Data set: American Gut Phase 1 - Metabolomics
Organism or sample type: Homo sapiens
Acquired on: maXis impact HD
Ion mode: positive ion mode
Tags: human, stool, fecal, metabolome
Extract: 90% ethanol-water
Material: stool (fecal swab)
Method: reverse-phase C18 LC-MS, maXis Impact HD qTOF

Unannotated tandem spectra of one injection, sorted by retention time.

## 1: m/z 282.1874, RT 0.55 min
86.079 / 27
86.097 / 182
107.048 / 38
117.051 / 33
129.065 / 27
131.056 / 35
132.101 / 999
133.032 / 23
133.107 / 80
135.026 / 33
135.119 / 32
136.074 / 107
142.063 / 24
148.118 / 40
150.076 / 23
154.119 / 20
157.128 / 30
162.992 / 31
168.116 / 31
175.109 / 44
192.057 / 32
231.123 / 24
239.150 / 36
246.080 / 26
254.066 / 36
254.999 / 30
255.991 / 50
265.112 / 40

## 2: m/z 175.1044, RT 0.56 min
75.019 / 112
86.096 / 67
118.085 / 345
128.069 / 73
129.100 / 999
130.084 / 73
134.023 / 89
149.984 / 77
157.096 / 73
165.066 / 77
173.081 / 86

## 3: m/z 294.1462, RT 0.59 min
84.962 / 46
86.097 / 143
98.978 / 46
99.045 / 63
114.055 / 38
123.053 / 59
126.021 / 49
128.100 / 41
132.101 / 105
138.056 / 81
144.104 / 100
148.995 / 48
151.115 / 46
159.120 / 48
167.039 / 44
168.075 / 57
230.143 / 216
230.893 / 43
231.132 / 89
232.006 / 46
236.058 / 81
239.015 / 40
258.134 / 243
259.124 / 40
276.114 / 105
276.145 / 999
277.143 / 224
292.098 / 41

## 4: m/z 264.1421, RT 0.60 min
86.096 / 71
87.054 / 37
96.048 / 34
104.043 / 47
109.101 / 42
114.089 / 35
131.057 / 222
132.103 / 127
146.058 / 35
154.084 / 41
164.106 / 50
182.117 / 89
200.129 / 534
201.132 / 107
205.074 / 35
206.130 / 36
213.967 / 41
218.140 / 145
219.118 / 65
228.125 / 395
229.128 / 136
235.122 / 40
246.075 / 36
246.134 / 999
247.106 / 42
247.138 / 207
249.040 / 47
264.142 / 367

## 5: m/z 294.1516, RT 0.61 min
85.026 / 89
86.095 / 155
97.032 / 37
122.100 / 45
138.053 / 42
144.066 / 56
144.100 / 102
161.073 / 95
168.063 / 45
170.115 / 48
174.115 / 39
176.079 / 47
184.129 / 45
210.119 / 90
219.073 / 53
220.079 / 47
230.141 / 226
231.143 / 72
244.020 / 56
248.152 / 129
258.129 / 242
259.088 / 52
266.908 / 56
275.065 / 61
276.108 / 124
276.144 / 999
277.146 / 161
294.155 / 116

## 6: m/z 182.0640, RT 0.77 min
80.056 / 84
80.995 / 128
84.960 / 68
86.098 / 124
91.053 / 128
93.070 / 92
95.036 / 84
95.973 / 152
97.966 / 569
111.967 / 64
113.964 / 574
130.977 / 96
131.975 / 68
139.964 / 156
141.039 / 213
141.959 / 999
142.869 / 68
147.111 / 124
147.980 / 112
148.044 / 96
148.977 / 80
150.056 / 301
159.048 / 80
159.970 / 827
164.104 / 128
165.063 / 80
167.043 / 152
177.061 / 80

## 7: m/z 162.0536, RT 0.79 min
102.055 / 75
116.049 / 141
119.947 / 66
134.058 / 196
140.056 / 72
145.081 / 66
148.038 / 92
160.028 / 101
162.055 / 999

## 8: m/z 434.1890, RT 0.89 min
102.035 / 84
147.091 / 69
159.081 / 123
160.992 / 78
169.095 / 279
183.115 / 66
194.141 / 66
245.989 / 75
256.977 / 78
264.996 / 69
272.107 / 81
272.965 / 72
284.011 / 108
289.157 / 66
291.180 / 96
302.057 / 72
312.064 / 102
342.075 / 78
350.214 / 63
356.083 / 63
367.190 / 78
371.250 / 66
374.142 / 84
375.130 / 78
392.183 / 132
415.187 / 87
416.186 / 60
434.186 / 999

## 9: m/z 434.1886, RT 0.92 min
127.077 / 74
129.094 / 98
140.065 / 77
142.023 / 126
158.065 / 89
164.106 / 71
203.061 / 61
204.050 / 89
211.006 / 68
219.103 / 89
247.070 / 98
259.049 / 108
261.055 / 65
269.062 / 120
308.054 / 80
318.134 / 92
328.767 / 83
349.160 / 77
358.854 / 92
361.049 / 61
377.064 / 105
392.186 / 83
393.176 / 65
414.948 / 95
415.176 / 71
432.154 / 86
432.199 / 61
434.190 / 999

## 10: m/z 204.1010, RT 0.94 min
119.991 / 54
133.108 / 63
144.079 / 92
158.098 / 57
187.098 / 57
198.999 / 74
204.102 / 999

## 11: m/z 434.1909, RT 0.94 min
111.053 / 106
112.039 / 93
120.087 / 74
127.087 / 61
137.043 / 68
144.047 / 81
149.011 / 93
151.080 / 84
156.075 / 71
169.093 / 106
183.147 / 87
201.082 / 174
235.060 / 174
237.079 / 84
252.148 / 64
269.114 / 132
282.900 / 97
288.100 / 148
289.121 / 64
297.202 / 113
309.105 / 74
330.146 / 90
349.178 / 122
387.158 / 64
392.176 / 74
414.125 / 64
431.135 / 64
434.189 / 999

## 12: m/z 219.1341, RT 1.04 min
84.962 / 70
86.097 / 64
88.987 / 128
127.038 / 70
132.101 / 999
155.141 / 67
162.026 / 83
173.122 / 131
174.091 / 169
175.090 / 80
176.053 / 134
176.979 / 64
201.122 / 73
213.950 / 61
217.157 / 93
219.136 / 660

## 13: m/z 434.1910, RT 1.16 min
141.103 / 55
149.012 / 46
181.138 / 35
215.098 / 77
229.011 / 42
235.056 / 51
237.157 / 51
246.144 / 66
306.142 / 66
307.130 / 37
311.904 / 86
313.049 / 48
314.875 / 53
323.150 / 48
329.213 / 70
331.062 / 77
346.063 / 51
347.160 / 42
348.180 / 44
348.416 / 59
365.177 / 37
377.169 / 40
380.116 / 46
394.185 / 62
414.178 / 44
416.188 / 108
432.173 / 48
434.191 / 999

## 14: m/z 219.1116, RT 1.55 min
84.045 / 365
95.085 / 444
116.032 / 380
128.069 / 492
132.079 / 317
146.025 / 333
148.068 / 254
168.021 / 365
193.011 / 507
202.111 / 301
212.951 / 333
217.097 / 904
219.109 / 999

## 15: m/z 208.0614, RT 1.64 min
77.058 / 76
87.040 / 68
93.069 / 36
104.044 / 76
107.067 / 36
116.047 / 44
144.033 / 36
144.049 / 122
148.036 / 97
156.110 / 70
162.005 / 78
162.054 / 999
163.061 / 72
163.096 / 82
166.065 / 46
166.980 / 57
172.039 / 55
179.001 / 42
190.047 / 118
191.938 / 53

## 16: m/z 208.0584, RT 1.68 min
84.053 / 59
87.044 / 45
89.061 / 72
103.037 / 97
134.061 / 45
148.043 / 69
161.041 / 64
162.054 / 999
163.059 / 154
163.097 / 362
185.974 / 47
190.052 / 238
191.051 / 134
191.091 / 67
208.062 / 226

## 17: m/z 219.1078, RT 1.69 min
134.980 / 172
183.825 / 172
194.948 / 327
204.051 / 155
217.107 / 999
219.110 / 517

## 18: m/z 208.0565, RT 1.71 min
116.051 / 52
144.043 / 113
161.042 / 54
162.054 / 999
163.038 / 78
163.095 / 48
165.076 / 44
190.052 / 197
191.050 / 55
191.093 / 50
197.149 / 38

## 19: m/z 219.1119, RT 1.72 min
136.086 / 176
163.029 / 97
193.068 / 134
213.943 / 171
217.108 / 999
219.112 / 393

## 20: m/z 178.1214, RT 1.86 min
91.056 / 107
101.000 / 45
119.049 / 345
121.032 / 64
133.093 / 45
143.974 / 45
151.039 / 59
157.958 / 128
160.098 / 57
167.019 / 50
178.124 / 999

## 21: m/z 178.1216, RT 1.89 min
81.071 / 51
84.961 / 58
91.057 / 69
92.057 / 43
110.071 / 64
119.047 / 336
121.063 / 89
132.007 / 94
136.927 / 53
138.065 / 112
140.936 / 56
143.040 / 89
150.019 / 64
178.123 / 999

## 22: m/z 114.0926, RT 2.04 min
90.946 / 194
100.943 / 140
108.956 / 71
114.090 / 999

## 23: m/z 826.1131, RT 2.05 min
118.063 / 54
146.061 / 150
159.088 / 35
188.069 / 86
205.096 / 140
206.097 / 97
213.011 / 49
214.101 / 40
225.028 / 33
260.986 / 32
332.225 / 35
333.019 / 58
357.902 / 35
370.112 / 44
371.449 / 36
393.965 / 69
420.036 / 33
455.980 / 43
456.980 / 44
475.225 / 35
514.185 / 33
540.009 / 67
574.993 / 39
619.031 / 35
619.131 / 33
622.031 / 999
623.036 / 149
743.104 / 39

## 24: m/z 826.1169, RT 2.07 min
95.089 / 74
144.085 / 52
146.060 / 77
188.072 / 199
189.076 / 68
205.098 / 294
228.970 / 58
229.957 / 47
254.924 / 52
287.947 / 85
305.041 / 48
305.121 / 47
338.933 / 52
447.120 / 48
455.855 / 58
476.015 / 55
477.997 / 53
479.085 / 60
540.005 / 110
540.997 / 55
571.068 / 48
585.074 / 70
622.028 / 999
623.022 / 180
624.227 / 58
644.014 / 48
663.954 / 53
710.984 / 52

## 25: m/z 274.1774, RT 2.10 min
116.065 / 126
117.071 / 137
118.083 / 176
120.083 / 126
129.101 / 999
130.106 / 220
139.006 / 121
142.083 / 198
143.080 / 126
147.111 / 110
157.100 / 911
174.111 / 110
178.053 / 203
189.109 / 137
191.023 / 110
191.823 / 159
192.101 / 137
196.055 / 121
197.067 / 198
204.076 / 121
216.954 / 110
218.100 / 159
227.145 / 181
231.086 / 137
250.008 / 121
255.086 / 115
257.093 / 115
274.175 / 148

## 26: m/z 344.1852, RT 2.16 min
86.097 / 516
98.094 / 466
111.057 / 450
116.067 / 999
118.089 / 816
120.045 / 583
138.092 / 500
141.104 / 816
152.071 / 649
169.177 / 616
171.076 / 516
176.074 / 633
179.083 / 450
182.105 / 633
182.134 / 533
193.117 / 649
201.131 / 616
228.140 / 500
229.122 / 466
232.108 / 716
244.058 / 466
293.042 / 533
293.850 / 533
301.081 / 466
316.097 / 533
327.203 / 599
328.189 / 549
342.241 / 766

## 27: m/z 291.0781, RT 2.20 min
99.077 / 103
124.038 / 97
127.043 / 63
137.059 / 66
143.113 / 84
147.078 / 63
152.069 / 66
155.066 / 87
161.028 / 82
166.067 / 95
179.092 / 63
187.870 / 60
204.066 / 68
213.080 / 66
220.971 / 63
222.089 / 116
230.171 / 82
231.059 / 74
235.106 / 87
240.129 / 131
247.106 / 110
248.086 / 68
265.069 / 79
265.101 / 116
266.094 / 74
275.114 / 87
289.090 / 999
291.079 / 568

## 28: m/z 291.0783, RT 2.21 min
114.058 / 124
133.017 / 93
168.084 / 105
173.201 / 175
174.006 / 109
175.071 / 89
182.066 / 105
184.098 / 86
186.072 / 155
189.047 / 152
189.129 / 144
193.087 / 93
198.001 / 93
202.994 / 183
205.096 / 113
207.046 / 101
217.120 / 86
218.046 / 101
221.064 / 86
231.088 / 89
247.115 / 86
249.053 / 163
252.094 / 86
273.115 / 101
274.141 / 159
275.114 / 97
287.051 / 93
289.092 / 999

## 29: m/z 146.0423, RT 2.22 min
87.021 / 143
93.071 / 169
103.045 / 111
104.008 / 85
113.036 / 211
117.040 / 185
118.967 / 132
123.083 / 137
126.046 / 153
127.072 / 143
128.065 / 201
129.074 / 164
132.979 / 174
134.027 / 169
146.041 / 999

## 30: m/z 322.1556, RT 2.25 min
120.079 / 26
129.063 / 18
135.066 / 20
159.110 / 21
162.971 / 24
164.070 / 28
170.076 / 24
177.057 / 22
189.062 / 20
217.124 / 18
219.081 / 24
221.962 / 20
224.076 / 18
232.086 / 18
232.842 / 20
277.097 / 29
277.121 / 22
277.167 / 20
278.152 / 21
279.086 / 22
280.175 / 20
283.115 / 24
303.141 / 999
304.110 / 24
304.148 / 118
305.150 / 44
320.151 / 30
322.156 / 329

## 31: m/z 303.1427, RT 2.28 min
86.097 / 226
113.068 / 71
114.071 / 97
116.070 / 162
147.115 / 71
159.119 / 87
167.074 / 84
169.085 / 65
170.094 / 87
173.067 / 116
187.110 / 81
187.129 / 120
198.062 / 81
201.003 / 74
202.096 / 78
216.996 / 97
222.075 / 87
223.089 / 97
227.176 / 91
239.031 / 84
244.093 / 78
258.073 / 87
258.118 / 71
275.117 / 113
278.024 / 113
285.125 / 162
285.182 / 91
303.142 / 999

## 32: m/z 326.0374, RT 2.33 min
86.093 / 53
120.081 / 55
133.088 / 44
147.111 / 49
154.089 / 38
177.119 / 47
213.119 / 67
215.004 / 77
218.003 / 38
219.047 / 47
219.078 / 38
227.086 / 41
232.031 / 59
233.034 / 95
235.996 / 38
238.019 / 40
246.043 / 157
252.004 / 75
261.035 / 108
266.001 / 55
278.830 / 62
279.141 / 47
279.999 / 179
295.021 / 133
305.144 / 43
308.030 / 265
324.142 / 87
326.035 / 999

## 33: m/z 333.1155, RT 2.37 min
84.081 / 116
86.099 / 76
90.055 / 60
134.061 / 79
145.016 / 69
160.037 / 72
169.072 / 60
177.043 / 51
187.101 / 55
189.035 / 55
190.090 / 55
202.100 / 74
205.091 / 65
207.054 / 116
220.021 / 83
222.019 / 65
233.067 / 120
237.138 / 55
243.063 / 62
246.011 / 55
265.088 / 58
282.025 / 60
289.090 / 60
295.076 / 65
305.069 / 53
306.040 / 51
328.203 / 62
333.114 / 999

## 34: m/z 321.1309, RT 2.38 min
261.130 / 69
262.135 / 14
319.136 / 999
321.134 / 104

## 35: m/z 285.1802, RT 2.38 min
86.097 / 18
87.042 / 13
89.059 / 999
90.063 / 207
91.063 / 12
107.069 / 18
108.071 / 24
116.056 / 13
116.074 / 14
133.086 / 739
134.089 / 188
135.092 / 15
143.125 / 12
161.057 / 11
177.112 / 274
178.116 / 140
179.114 / 13
195.121 / 17
196.125 / 30
199.046 / 12
221.137 / 13
239.150 / 34
240.159 / 29
283.175 / 281
285.184 / 57

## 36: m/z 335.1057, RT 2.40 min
86.096 / 38
110.074 / 35
111.045 / 31
117.069 / 26
141.055 / 27
144.064 / 26
161.104 / 27
163.027 / 61
176.076 / 29
188.070 / 32
189.043 / 66
203.062 / 37
207.055 / 32
208.058 / 33
221.054 / 49
222.016 / 26
231.050 / 44
233.070 / 34
251.086 / 43
253.045 / 27
263.081 / 47
275.112 / 146
277.104 / 38
285.034 / 28
302.120 / 53
315.122 / 35
333.115 / 999
335.110 / 651

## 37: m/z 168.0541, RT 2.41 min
84.958 / 69
89.064 / 34
102.967 / 21
117.044 / 23
125.984 / 35
126.043 / 190
133.036 / 73
139.051 / 195
143.999 / 27
145.019 / 27
148.057 / 171
151.014 / 31
151.099 / 24
154.034 / 28
155.044 / 35
160.989 / 23
168.055 / 999

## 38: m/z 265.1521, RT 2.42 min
103.057 / 31
111.119 / 47
120.080 / 999
121.081 / 82
121.917 / 28
124.071 / 36
134.053 / 40
145.018 / 42
146.098 / 54
150.071 / 58
151.081 / 44
154.984 / 42
160.041 / 34
175.087 / 44
178.014 / 40
180.088 / 40
183.075 / 107
201.074 / 40
220.098 / 36
223.058 / 48
228.100 / 31
240.123 / 73
241.027 / 37
247.072 / 62
247.101 / 53
253.137 / 28
256.069 / 31
262.102 / 48

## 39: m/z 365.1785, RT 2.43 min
87.040 / 78
111.046 / 72
147.092 / 92
158.002 / 90
163.037 / 69
165.022 / 69
167.074 / 75
173.093 / 84
189.040 / 69
198.115 / 87
200.994 / 95
201.072 / 87
218.123 / 75
219.150 / 87
232.126 / 107
247.144 / 199
255.086 / 75
291.904 / 72
310.106 / 81
317.035 / 98
321.125 / 217
322.131 / 95
346.123 / 87
347.167 / 476
347.708 / 121
349.182 / 118
363.166 / 641
365.176 / 999

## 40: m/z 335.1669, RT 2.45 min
111.046 / 83
120.083 / 164
127.037 / 59
127.081 / 65
149.088 / 99
153.051 / 75
182.042 / 53
187.108 / 55
187.927 / 59
188.117 / 65
192.121 / 71
197.107 / 53
201.059 / 95
215.064 / 59
249.992 / 53
252.087 / 65
258.138 / 55
265.137 / 53
268.077 / 69
289.155 / 51
293.155 / 63
303.145 / 528
315.083 / 51
316.144 / 77
318.155 / 67
320.182 / 73
333.118 / 185
335.167 / 999

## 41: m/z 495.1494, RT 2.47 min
142.938 / 51
142.959 / 35
178.081 / 35
181.097 / 26
190.047 / 26
200.036 / 28
204.073 / 30
246.175 / 27
248.124 / 30
251.091 / 40
262.086 / 27
266.046 / 29
280.014 / 26
312.105 / 30
322.148 / 31
335.014 / 37
359.129 / 37
375.201 / 121
390.000 / 31
438.235 / 29
456.186 / 34
469.164 / 32
472.927 / 36
475.158 / 31
477.214 / 35
492.156 / 27
493.158 / 27
495.147 / 999

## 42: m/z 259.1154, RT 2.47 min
120.979 / 39
122.106 / 37
136.075 / 32
153.024 / 71
161.048 / 41
167.068 / 48
173.991 / 76
178.188 / 39
184.012 / 37
187.131 / 60
189.044 / 49
189.186 / 69
197.083 / 30
199.059 / 49
201.142 / 48
202.102 / 41
212.125 / 37
235.052 / 58
236.056 / 41
242.013 / 41
242.049 / 49
259.113 / 999

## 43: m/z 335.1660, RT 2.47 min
97.101 / 76
107.048 / 84
111.044 / 79
116.071 / 210
120.078 / 230
122.021 / 76
137.079 / 84
140.065 / 90
148.077 / 93
149.071 / 96
189.125 / 93
190.127 / 128
206.117 / 125
219.149 / 76
223.110 / 87
227.058 / 105
235.074 / 96
236.078 / 105
240.094 / 73
241.025 / 79
247.146 / 146
303.145 / 175
307.128 / 149
317.143 / 108
333.120 / 84
333.159 / 172
333.653 / 131
335.168 / 999

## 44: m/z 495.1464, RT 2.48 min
84.083 / 61
123.045 / 57
125.032 / 67
131.006 / 77
142.938 / 81
159.009 / 57
163.079 / 61
176.065 / 63
192.106 / 67
251.104 / 63
254.048 / 59
257.116 / 73
276.146 / 63
278.146 / 67
293.123 / 65
308.132 / 59
317.092 / 57
322.084 / 67
391.201 / 61
471.492 / 59
473.031 / 102
478.166 / 65
479.149 / 67
492.134 / 59
492.927 / 85
493.141 / 106
493.183 / 77
495.147 / 999

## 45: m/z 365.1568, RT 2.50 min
122.059 / 13
147.081 / 13
148.930 / 17
155.082 / 14
159.017 / 15
178.137 / 13
183.070 / 14
188.096 / 13
200.134 / 14
202.035 / 15
206.082 / 12
207.050 / 17
221.139 / 22
231.084 / 18
239.139 / 12
244.167 / 15
251.129 / 14
275.108 / 31
277.130 / 13
305.706 / 13
319.143 / 25
323.146 / 13
332.130 / 14
342.252 / 14
346.184 / 13
363.163 / 999
363.373 / 20
365.158 / 708

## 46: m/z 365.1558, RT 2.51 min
120.065 / 9
137.037 / 8
143.077 / 9
145.018 / 16
166.100 / 8
177.046 / 10
180.066 / 8
194.065 / 16
207.055 / 21
231.084 / 12
233.069 / 16
234.111 / 8
234.133 / 12
246.069 / 9
249.122 / 9
251.075 / 12
259.994 / 9
275.110 / 15
277.103 / 9
305.155 / 52
306.162 / 24
308.111 / 9
345.110 / 13
346.689 / 9
354.097 / 10
362.255 / 9
363.162 / 806
365.156 / 999

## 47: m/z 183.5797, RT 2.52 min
97.970 / 51
100.990 / 60
113.964 / 61
118.999 / 25
126.048 / 117
139.052 / 326
145.017 / 125
148.056 / 109
150.814 / 23
159.965 / 40
161.066 / 999
162.068 / 56
163.028 / 244
163.058 / 26
165.093 / 26
181.036 / 53

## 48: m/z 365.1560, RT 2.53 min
305.157 / 135
306.159 / 21
363.162 / 999
365.159 / 141

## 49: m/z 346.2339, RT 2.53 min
89.059 / 440
90.062 / 29
107.070 / 11
131.070 / 12
133.085 / 461
134.090 / 36
177.112 / 204
178.116 / 34
183.078 / 16
221.138 / 38
222.139 / 11
239.150 / 37
265.165 / 13
283.173 / 41
327.201 / 999
328.205 / 331
329.208 / 46
344.228 / 66

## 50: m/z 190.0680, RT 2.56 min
108.031 / 62
130.045 / 87
131.068 / 38
139.052 / 78
139.980 / 42
143.966 / 71
146.042 / 60
149.006 / 65
157.117 / 58
158.932 / 60
161.063 / 265
162.094 / 78
163.030 / 111
166.026 / 60
168.060 / 73
172.053 / 36
173.068 / 42
178.997 / 62
181.041 / 65
190.068 / 999

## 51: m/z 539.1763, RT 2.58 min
133.080 / 30
136.074 / 38
160.988 / 47
183.144 / 31
204.088 / 33
213.125 / 65
226.116 / 35
228.066 / 33
243.112 / 30
262.040 / 30
300.087 / 33
316.166 / 31
331.162 / 34
332.074 / 30
332.185 / 31
341.054 / 31
366.043 / 31
369.055 / 33
371.164 / 30
379.013 / 30
395.037 / 50
419.226 / 137
421.240 / 46
536.134 / 36
536.226 / 73
537.191 / 39
537.270 / 62
539.175 / 999
